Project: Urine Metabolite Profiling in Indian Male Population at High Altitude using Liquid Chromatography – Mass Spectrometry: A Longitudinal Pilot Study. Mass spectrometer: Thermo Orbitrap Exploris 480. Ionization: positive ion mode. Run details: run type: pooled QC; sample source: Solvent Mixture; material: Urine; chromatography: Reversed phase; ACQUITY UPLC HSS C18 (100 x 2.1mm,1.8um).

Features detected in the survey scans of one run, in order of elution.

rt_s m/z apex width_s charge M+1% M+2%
450 323.2587 7.9e6 5 - - -
450 493.2445 7.2e6 4 - - -
450 356.1534 6.9e6 6 - - -
450 529.2951 6.7e6 5 - - -
450 305.2481 6.0e6 5 - - -
450 302.1968 5.5e6 4 - - -
450 306.1741 4.7e6 4 - - -
450 284.1861 4.2e6 3 - - -
450 149.0964 3.8e6 5 - - -
450 317.2117 3.2e6 7 - - -
450 263.2123 3.0e6 5 - - -
450 341.2694 2.9e6 7 - - -
450 460.2551 2.7e6 12 - - -
450 355.2487 2.3e6 17 - - -
450 435.2000 2.0e6 5 - - -
450 528.2642 1.9e6 5 - - -
450 441.2121 1.7e6 33 - - -
450 381.2280 1.7e6 29 - - -
451 350.2333 7.8e6 5 1 19 -
451 332.1533 7.2e6 4 - - -
451 494.2607 6.3e6 4 1 25 -
451 364.2490 4.7e6 6 - - -
451 164.0379 4.7e6 6 - - -
451 536.3442 3.7e6 6 - - -
451 256.1913 3.4e6 5 - - -
451 520.3118 2.2e6 9 - - -
451 313.2379 1.8e6 15 - - -
452 506.2971 1.7e7 10 1 29 -
452 346.2133 1.0e7 7 - - -
452 509.2869 5.0e6 4 1 37 -
452 396.1848 3.4e6 6 - - -
452 327.2172 3.2e6 13 - - -
452 463.2550 3.1e6 4 - - -
452 325.2743 3.1e6 7 - - -
452 519.3176 2.4e6 8 - - -
452 468.2237 2.4e6 3 - - -
453 527.2973 1.2e7 5 1 30 -
453 534.3284 8.6e6 4 1 27 -
453 584.3437 3.0e6 5 - - -
453 412.3067 2.6e6 5 - - -
453 479.2603 2.1e6 10 - - -
454 467.1534 1.2e7 5 1 22 -
454 928.4550 8.5e6 4 1 51 -
454 199.1485 7.0e6 5 - - -
454 368.1898 6.8e6 5 1 23 -
454 344.2261 6.3e6 5 1 18 -
454 542.2719 5.3e6 4 - - -
454 950.5486 4.2e6 5 1 58 -
454 393.1919 3.9e6 3 - - -
454 325.2016 3.6e6 16 - - -
454 482.2395 3.3e6 4 - - -
454 306.2070 2.8e6 4 - - -
454 228.1598 2.7e6 4 - - -
454 906.3617 2.3e6 5 - - -
454 175.1484 2.1e6 8 - - -
454 488.2499 1.9e6 11 - - -
454 255.2112 1.8e6 4 - - -
455 452.2501 1.4e7 6 1 19 -
455 474.2707 6.9e6 7 1 29 -
455 489.2452 5.7e6 4 - - -
455 868.4701 4.4e6 4 - - -
455 993.5549 3.4e6 4 1 42 -
456 215.1435 1.2e7 6 1 16 -
456 448.2551 1.1e7 5 1 21 -
456 532.3129 6.7e6 7 1 29 -
456 407.2802 5.5e6 4 - - -
456 255.1960 4.1e6 5 - - -
456 263.2011 3.8e6 6 - - -
456 558.3297 3.2e6 4 - - -
456 431.2288 2.5e6 4 - - -
456 418.1668 2.4e6 4 - - -
456 491.2607 1.9e6 4 - - -
456 372.2753 1.7e6 13 - - -
457 427.1609 1.5e7 5 1 20 -
457 571.3237 1.5e7 5 1 31 -
457 528.3179 1.0e7 5 - - -
457 408.2239 8.6e6 4 1 19 -
457 318.2282 5.4e6 4 - - -
457 402.1955 4.3e6 4 - - -
457 409.1503 4.2e6 5 - - -
457 337.2380 3.7e6 39 - - -
457 288.1600 3.3e6 4 - - -
457 471.2603 3.0e6 5 - - -
457 511.2914 2.7e6 4 - - -
457 354.1742 2.1e6 4 - - -
457 490.2655 2.0e6 25 - - -
457 320.1898 2.0e6 4 - - -
457 427.1972 2.0e6 6 - - -
457 397.2593 1.9e6 29 - - -
457 515.2862 1.8e6 11 - - -
457 215.1646 1.7e6 4 - - -
458 476.2501 6.1e6 13 1 23 46
458 626.3908 5.6e6 6 1 40 -
458 609.3642 3.3e6 8 1 46 -
458 414.2861 2.5e6 5 - - -
458 669.3965 1.7e6 8 - - -
459 346.2595 1.3e7 4 - - -
459 430.2446 1.2e7 5 1 21 -
459 344.1897 1.0e7 4 1 17 -
459 321.2430 8.5e6 7 1 23 -
